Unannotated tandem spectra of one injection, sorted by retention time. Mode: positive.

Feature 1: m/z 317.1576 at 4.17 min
83.0855/0.99, 84.0847/0.18, 126.0928/1.00, 127.0922/0.20, 133.0686/0.24, 206.0493/0.38, 224.0605/0.43, 227.0737/0.19, 236.0557/0.18, 242.0679/0.41,
243.1101/0.29, 247.1794/0.28, 254.0687/0.24, 255.1126/0.36

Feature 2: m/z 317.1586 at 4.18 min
83.0864/0.78, 125.0165/0.16, 126.0905/1.00, 135.1183/0.19, 194.1127/0.14, 201.0733/0.23, 206.0517/0.37, 224.0589/0.49, 236.0612/0.17, 246.1048/0.21,
254.0692/0.19, 255.1071/0.29, 267.0283/0.13, 315.0874/0.17

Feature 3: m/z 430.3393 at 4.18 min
94.0640/0.22, 100.0742/0.34, 120.0834/0.31, 128.0708/1.00, 147.1151/0.19, 161.1333/0.19, 168.0992/0.24, 173.1321/0.25, 244.1320/0.28, 255.2140/0.25,
287.1158/0.19, 318.2096/0.20, 383.1687/0.20, 412.3255/0.18

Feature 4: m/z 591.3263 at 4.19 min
345.1813/0.07, 466.2328/0.05, 470.2666/1.00, 471.2712/0.11

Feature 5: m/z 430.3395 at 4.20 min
82.0695/0.06, 100.0752/0.05, 107.0850/0.06, 108.0803/0.12, 110.0592/0.06, 121.0999/0.10, 128.0700/0.60, 140.1076/0.06, 161.1320/0.19, 166.0876/0.06,
180.1027/0.06, 255.2086/0.06, 273.2177/0.06, 430.3339/1.00

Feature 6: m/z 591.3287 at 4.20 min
299.1393/0.04, 464.2251/0.06, 466.2298/0.08, 467.2274/0.04, 468.2519/0.05, 469.2626/0.08, 470.2631/1.00, 471.2660/0.15, 589.2992/0.09

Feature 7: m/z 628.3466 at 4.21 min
180.1018/0.12, 301.1553/0.17, 343.1656/0.10, 344.1736/0.29, 345.1792/0.09, 377.1669/0.09, 468.2502/0.96, 469.2543/0.37, 470.2607/0.06, 488.3357/0.07,
502.2554/0.07, 593.3338/1.00, 594.3353/0.42, 595.3417/0.10

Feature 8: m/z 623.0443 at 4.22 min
343.1671/0.13, 344.1723/0.24, 393.9712/0.21, 415.9723/0.14, 455.9853/0.14, 468.2498/0.73, 469.2505/0.20, 475.9968/0.22, 477.9901/0.34, 540.0060/1.00,
541.0098/0.16, 558.0175/0.33, 593.3328/0.61, 594.3325/0.13

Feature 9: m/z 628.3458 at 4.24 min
168.1037/0.04, 180.1012/0.17, 301.1528/0.11, 329.1547/0.04, 343.1676/0.15, 344.1714/0.41, 345.1781/0.12, 468.2483/1.00, 469.2555/0.43, 470.2532/0.07,
484.2417/0.04, 593.3320/0.62, 594.3349/0.41, 595.3412/0.09

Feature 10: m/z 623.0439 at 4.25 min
344.1726/0.14, 393.9702/0.13, 413.9796/0.14, 415.9716/0.11, 455.9865/0.17, 468.2500/0.43, 469.2563/0.11, 475.9921/0.16, 477.9888/0.38, 540.0067/1.00,
541.0110/0.12, 558.0152/0.27, 593.3326/0.19, 594.3323/0.07

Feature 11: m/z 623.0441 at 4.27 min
291.9388/0.05, 331.9557/0.12, 351.9578/0.07, 393.9689/0.20, 413.9797/0.07, 415.9723/0.15, 455.9886/0.16, 468.2465/0.06, 475.9952/0.19, 477.9903/0.37,
478.9871/0.05, 540.0052/1.00, 541.0142/0.09, 558.0171/0.37

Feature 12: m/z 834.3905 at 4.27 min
180.1019/1.00, 181.1060/0.14, 305.1881/0.15, 530.1942/0.21, 531.2001/0.08

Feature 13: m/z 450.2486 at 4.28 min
83.0868/0.09, 110.0707/0.34, 156.0746/0.19, 161.1314/0.09, 180.1006/0.16, 251.1178/0.13, 273.2251/0.08, 325.1553/0.82, 326.1591/0.14, 343.3427/0.08,
388.2950/0.07, 406.2986/0.09, 430.3309/1.00, 431.3326/0.29

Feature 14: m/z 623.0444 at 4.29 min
289.9425/0.05, 331.9517/0.11, 351.9589/0.08, 353.9577/0.05, 393.9722/0.16, 413.9776/0.14, 415.9729/0.14, 455.9888/0.15, 457.9800/0.09, 475.9958/0.17,
477.9887/0.28, 540.0061/1.00, 541.0179/0.09, 558.0190/0.34

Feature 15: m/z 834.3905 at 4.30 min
180.1020/1.00, 181.1058/0.15, 305.1866/0.27, 306.1901/0.09, 530.1958/0.36, 531.1982/0.13

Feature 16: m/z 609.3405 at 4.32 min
124.0724/0.06, 168.0995/0.08, 180.1027/1.00, 181.1065/0.08, 256.1043/0.06, 301.1501/0.22, 302.1616/0.07, 303.1700/0.61, 304.1717/0.09, 315.1288/0.06,
317.1491/0.35, 318.1564/0.11, 484.2400/0.09, 607.1780/0.09

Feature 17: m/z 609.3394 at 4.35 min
124.0738/0.08, 166.0841/0.08, 180.1019/1.00, 181.1034/0.09, 182.0840/0.08, 257.1279/0.09, 301.1541/0.09, 303.1683/0.45, 315.1359/0.09, 317.1491/0.31,
537.2274/0.07, 538.2497/0.07, 555.2501/0.25, 556.2534/0.16

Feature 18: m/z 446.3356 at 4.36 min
109.1039/0.07, 122.0928/0.08, 146.1212/0.10, 147.1172/0.06, 156.1015/0.22, 161.1324/0.19, 180.1015/0.13, 255.2078/0.15, 273.2185/0.25, 363.1573/0.07,
383.2901/0.09, 428.3170/0.41, 430.3295/1.00, 431.3318/0.17

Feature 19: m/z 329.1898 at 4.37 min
108.0804/0.23, 122.0963/1.00, 148.0738/0.94, 164.1072/0.24, 182.1170/0.99, 204.1017/0.26, 220.0631/0.54, 221.0667/0.53, 236.0603/0.32, 238.0774/0.51,
239.0788/0.31, 254.0697/0.28, 256.0825/0.53, 257.0879/0.31

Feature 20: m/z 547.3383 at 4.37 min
180.1020/0.06, 271.1443/0.12, 272.1525/0.34, 297.1606/0.42, 298.1674/1.00, 299.1711/0.31, 300.1711/0.04, 329.1833/0.06, 363.1582/0.04, 421.2373/0.05,
422.2439/0.76, 423.2492/0.28, 424.2510/0.11, 545.3081/0.05

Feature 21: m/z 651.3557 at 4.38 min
126.0925/0.06, 180.1038/0.05, 182.1176/0.07, 256.0848/0.13, 329.1838/0.21, 345.1482/0.50, 346.1494/0.07, 357.1735/0.06, 363.1608/0.53, 364.1655/0.13,
381.1696/1.00, 382.1737/0.11, 383.1758/0.07, 526.2642/0.09

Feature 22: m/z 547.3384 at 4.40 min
180.0991/0.12, 182.1183/0.07, 253.1311/0.06, 272.1519/0.34, 297.1593/0.30, 298.1686/1.00, 299.1734/0.40, 329.1821/0.28, 330.1916/0.08, 363.1626/0.06,
420.2335/0.25, 422.2449/0.66, 423.2483/0.23, 545.3166/0.16

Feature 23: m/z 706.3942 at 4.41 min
166.0889/0.28, 180.1025/1.00, 293.1867/0.37, 302.1787/0.21, 303.1675/0.21, 381.1754/0.33, 431.1778/0.20, 434.0287/0.23, 440.1944/0.35, 581.2974/0.98,
582.3004/0.47, 585.0792/0.21, 585.3404/0.22, 644.0067/0.40

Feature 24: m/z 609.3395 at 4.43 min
124.0762/0.06, 180.1026/1.00, 181.1051/0.13, 182.0811/0.04, 303.1700/0.45, 304.1751/0.10, 317.1482/0.06, 484.2475/0.07

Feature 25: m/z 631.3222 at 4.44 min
168.1044/0.05, 180.1025/0.16, 202.0853/0.29, 204.0608/0.09, 205.0717/0.09, 206.0653/0.05, 303.1645/0.07, 325.1528/0.29, 326.1562/0.07, 327.1311/0.05,
329.1463/1.00, 330.1491/0.24, 485.1709/0.05, 631.3161/0.16

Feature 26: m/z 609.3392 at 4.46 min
124.0752/0.06, 164.0702/0.04, 180.1021/1.00, 181.1067/0.16, 303.1702/0.57, 304.1731/0.11, 317.1508/0.05, 484.2464/0.07, 484.2789/0.06

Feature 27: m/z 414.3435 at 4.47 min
98.0958/1.00, 108.0844/0.61, 124.0747/0.66, 188.9174/0.71, 337.0693/0.91

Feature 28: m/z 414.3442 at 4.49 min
98.0973/0.93, 165.0545/0.45, 168.1004/0.58, 180.1020/1.00, 223.0347/0.58, 265.0652/0.53, 297.1190/0.44, 352.1100/0.43

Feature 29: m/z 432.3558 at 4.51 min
81.0685/0.05, 112.0758/0.32, 124.1112/0.06, 140.1070/0.04, 147.1152/0.04, 161.1333/0.08, 180.1036/0.05, 273.2210/0.05, 414.3369/1.00, 415.3404/0.29,
416.3434/0.05

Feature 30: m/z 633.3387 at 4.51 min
175.0381/0.06, 180.1013/0.23, 181.1066/0.08, 202.0845/0.13, 204.0619/0.12, 205.0692/0.10, 325.1444/0.07, 327.1674/0.09, 329.1487/1.00, 330.1520/0.32,
331.1537/0.05, 332.1667/0.06, 631.3179/0.08, 633.3321/0.09

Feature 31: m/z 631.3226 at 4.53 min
180.1016/0.09, 202.0826/0.18, 204.0612/0.07, 205.0686/0.09, 325.1527/0.20, 329.1465/1.00, 330.1516/0.18

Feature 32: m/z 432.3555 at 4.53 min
112.0797/0.16, 114.0903/0.06, 126.1267/0.06, 149.0959/0.07, 161.1319/0.17, 168.0992/0.09, 180.1019/0.06, 255.2104/0.10, 273.2202/0.16, 274.2217/0.09,
396.3219/0.14, 414.3364/1.00, 415.3388/0.41, 416.3371/0.08

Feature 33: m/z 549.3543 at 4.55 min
299.1757/0.42, 300.1837/1.00, 301.1880/0.24, 424.2588/0.19, 425.2654/0.20, 426.2704/0.10

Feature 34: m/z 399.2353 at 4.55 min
107.0491/0.36, 108.0531/0.04, 108.0810/0.36, 126.0897/0.06, 150.0928/0.16, 166.0889/0.05, 168.1023/1.00, 169.1039/0.08, 180.1017/0.10, 233.1638/0.07,
274.1436/0.09, 275.1762/0.08, 396.3245/0.05

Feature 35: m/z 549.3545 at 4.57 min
299.1760/0.48, 300.1834/1.00, 301.1878/0.19, 424.2595/0.11, 425.2661/0.18, 426.2711/0.06

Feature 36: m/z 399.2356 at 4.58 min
83.0852/0.12, 107.0489/0.27, 108.0808/0.43, 126.0917/0.09, 150.0898/0.17, 151.0970/0.09, 154.1224/0.12, 166.0847/0.08, 168.1014/1.00, 169.1057/0.22,
200.1261/0.09, 233.1610/0.10, 275.1776/0.08, 293.1852/0.15

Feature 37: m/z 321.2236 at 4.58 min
83.0849/0.06, 108.0805/0.13, 119.0857/0.07, 121.0885/0.05, 122.0964/0.08, 123.1064/0.06, 124.1131/0.09, 126.0902/0.08, 136.1118/1.00, 137.1148/0.08,
178.1237/0.12, 196.1334/0.46, 197.1367/0.09, 261.1942/0.08

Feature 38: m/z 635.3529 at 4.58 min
148.0738/0.09, 166.0829/0.06, 180.1032/0.31, 202.0835/0.25, 204.0654/0.18, 206.0797/0.19, 303.1682/0.07, 327.1669/0.15, 329.1464/0.82, 330.1499/0.18,
331.1629/1.00, 332.1668/0.12, 345.1371/0.06, 633.3293/0.11

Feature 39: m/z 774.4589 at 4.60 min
180.1024/0.05, 345.1826/0.09, 357.1819/0.77, 358.1823/0.12, 359.1835/0.05, 470.2637/0.20, 482.2647/0.25, 483.2663/0.14, 484.2675/0.04, 649.3599/1.00,
650.3652/0.34, 651.3723/0.10

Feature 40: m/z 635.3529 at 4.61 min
148.0729/0.11, 166.0812/0.08, 180.1017/0.33, 202.0847/0.27, 204.0616/0.16, 206.0774/0.12, 303.1715/0.09, 327.1734/0.11, 329.1461/0.24, 330.1501/0.11,
331.1625/1.00, 332.1657/0.12, 347.1601/0.09, 633.3249/0.14

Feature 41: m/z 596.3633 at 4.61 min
166.0847/0.10, 168.1013/0.10, 180.1009/0.16, 344.1718/0.16, 345.1809/0.54, 346.1859/0.11, 467.2395/0.12, 468.2418/0.36, 470.2652/1.00, 471.2686/0.34,
472.2731/0.11, 474.2356/0.10, 593.3275/0.18, 594.3271/0.10

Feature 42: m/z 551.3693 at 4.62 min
299.1747/0.07, 300.1833/0.18, 301.1909/0.46, 302.1973/0.09, 426.2749/1.00, 427.2780/0.29, 549.3364/0.05

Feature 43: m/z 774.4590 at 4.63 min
166.0920/0.22, 180.1033/0.24, 247.0667/0.20, 347.1198/0.20, 357.1827/1.00, 470.2658/0.35, 482.2618/0.27, 483.2659/0.22, 649.0298/0.24, 649.1910/0.21,
649.3541/0.75, 650.3665/0.85, 651.3588/0.45, 772.4276/0.20

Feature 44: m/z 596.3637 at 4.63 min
126.0915/0.08, 166.0858/0.06, 180.1022/0.18, 303.1703/0.05, 343.1611/0.06, 345.1799/0.70, 346.1839/0.09, 466.2337/0.07, 467.2361/0.19, 468.2419/0.23,
470.2645/1.00, 471.2697/0.21, 474.2420/0.08, 593.3277/0.13

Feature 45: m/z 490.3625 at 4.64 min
121.0644/0.09, 161.0961/0.08, 161.1327/0.24, 165.0912/0.08, 255.2113/0.24, 273.2216/0.65, 274.2248/0.14, 383.2945/0.32, 384.2990/0.10, 412.3212/0.40,
413.3237/0.13, 430.3317/1.00, 431.3351/0.33, 472.3423/0.15

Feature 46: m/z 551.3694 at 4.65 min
126.0918/0.05, 180.1025/0.07, 299.1704/0.06, 300.1831/0.11, 301.1912/0.51, 302.1932/0.10, 426.2766/1.00, 427.2753/0.23, 549.3417/0.05

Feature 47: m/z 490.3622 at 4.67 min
121.0647/0.10, 147.1172/0.06, 161.0958/0.08, 161.1328/0.25, 255.2108/0.20, 273.2218/0.66, 274.2249/0.11, 383.2939/0.33, 384.2979/0.09, 412.3216/0.35,
413.3237/0.10, 430.3320/1.00, 431.3361/0.27, 472.3435/0.15

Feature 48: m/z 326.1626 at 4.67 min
138.0915/0.14, 180.1018/1.00, 181.1064/0.18, 210.0428/0.05, 220.0277/0.05, 222.0419/0.10, 224.0595/0.10, 240.0551/0.27, 242.0729/0.06, 256.0459/0.12,
256.0770/0.06, 258.0663/0.19, 287.1138/0.12, 305.1277/0.07

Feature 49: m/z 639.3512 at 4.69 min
180.1019/1.00, 181.1053/0.13, 305.1852/0.04, 347.1600/0.51, 348.1654/0.09, 470.2640/0.09

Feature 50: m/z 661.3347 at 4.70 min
180.1035/0.11, 202.0836/0.24, 315.1672/0.33, 316.1687/0.06, 327.1667/0.22, 328.1725/0.06, 357.1420/1.00, 358.1462/0.16, 369.1402/0.11

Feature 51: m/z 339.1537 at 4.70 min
168.0642/0.07, 180.1023/1.00, 181.1063/0.08, 206.0491/0.09, 208.0273/0.17, 224.0600/0.15, 226.0380/0.21, 242.0711/0.06, 244.0479/0.21, 256.0493/0.09,
331.1288/0.07

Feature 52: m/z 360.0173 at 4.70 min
120.0821/0.09, 168.1006/0.10, 180.1023/1.00, 181.1068/0.06, 206.0451/0.05, 208.0288/0.17, 226.0378/0.14, 244.0504/0.20, 256.0491/0.10, 329.1171/0.05,
331.1371/0.05, 347.1674/0.05

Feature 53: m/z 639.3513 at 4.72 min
168.0652/0.07, 180.1019/1.00, 181.1053/0.12, 347.1612/0.47, 348.1632/0.10, 470.2656/0.09

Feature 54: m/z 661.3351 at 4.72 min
126.0917/0.09, 148.0779/0.05, 180.1010/0.10, 190.0821/0.06, 202.0828/0.37, 209.1283/0.05, 303.1734/0.09, 315.1707/0.47, 316.1708/0.09, 327.1697/0.25,
328.1748/0.08, 357.1412/1.00, 358.1431/0.21, 369.1460/0.11

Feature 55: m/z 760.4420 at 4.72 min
180.1035/0.10, 343.1651/1.00, 344.1672/0.23, 345.1710/0.11, 456.2483/0.12, 468.2475/0.38, 469.2532/0.09

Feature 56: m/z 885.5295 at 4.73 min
180.1013/0.19, 242.1047/0.17, 303.1768/0.25, 468.2426/0.17, 557.3961/0.17, 593.3282/1.00, 594.3403/0.45, 595.3431/0.28, 617.3425/0.23, 759.4156/0.17,
760.4326/0.61, 881.4692/0.20, 882.4930/0.30, 883.4974/0.80

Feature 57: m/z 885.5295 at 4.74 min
343.1685/0.18, 468.2467/0.36, 469.2537/0.30, 579.3113/0.16, 581.3344/0.35, 593.3358/1.00, 594.3357/0.29, 595.3458/0.14, 617.3257/0.20, 760.4183/0.48,
761.4277/0.23, 881.4922/0.29, 882.4809/0.36, 883.4938/0.59

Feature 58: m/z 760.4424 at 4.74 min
180.1015/0.29, 305.1848/0.08, 315.1647/0.05, 343.1652/1.00, 344.1705/0.20, 345.1650/0.07, 347.1690/0.05, 456.2462/0.07, 460.2514/0.05, 468.2487/0.42,
469.2549/0.22, 470.2276/0.05, 470.2613/0.05, 595.3418/0.05

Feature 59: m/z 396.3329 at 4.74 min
107.9759/0.71, 124.0744/0.80, 131.0012/0.69, 145.1013/0.84, 245.1918/0.71, 269.0771/1.00

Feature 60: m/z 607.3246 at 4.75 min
108.0809/0.10, 126.0910/0.10, 148.0745/0.16, 150.0903/0.11, 166.0851/1.00, 168.1010/0.33, 180.1028/0.29, 273.1602/0.12, 275.1750/0.13, 291.1711/0.24,
293.1840/0.21, 301.1539/0.15, 319.1639/0.12, 464.2222/0.10

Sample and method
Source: Homo sapiens
Instrument: maXis
Study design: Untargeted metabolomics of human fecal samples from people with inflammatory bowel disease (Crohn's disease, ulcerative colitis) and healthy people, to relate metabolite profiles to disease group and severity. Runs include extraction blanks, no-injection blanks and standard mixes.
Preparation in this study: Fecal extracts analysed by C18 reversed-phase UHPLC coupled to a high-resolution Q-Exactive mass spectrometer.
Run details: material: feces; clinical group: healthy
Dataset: IBD Severity Part 2 Human Samples
MassIVE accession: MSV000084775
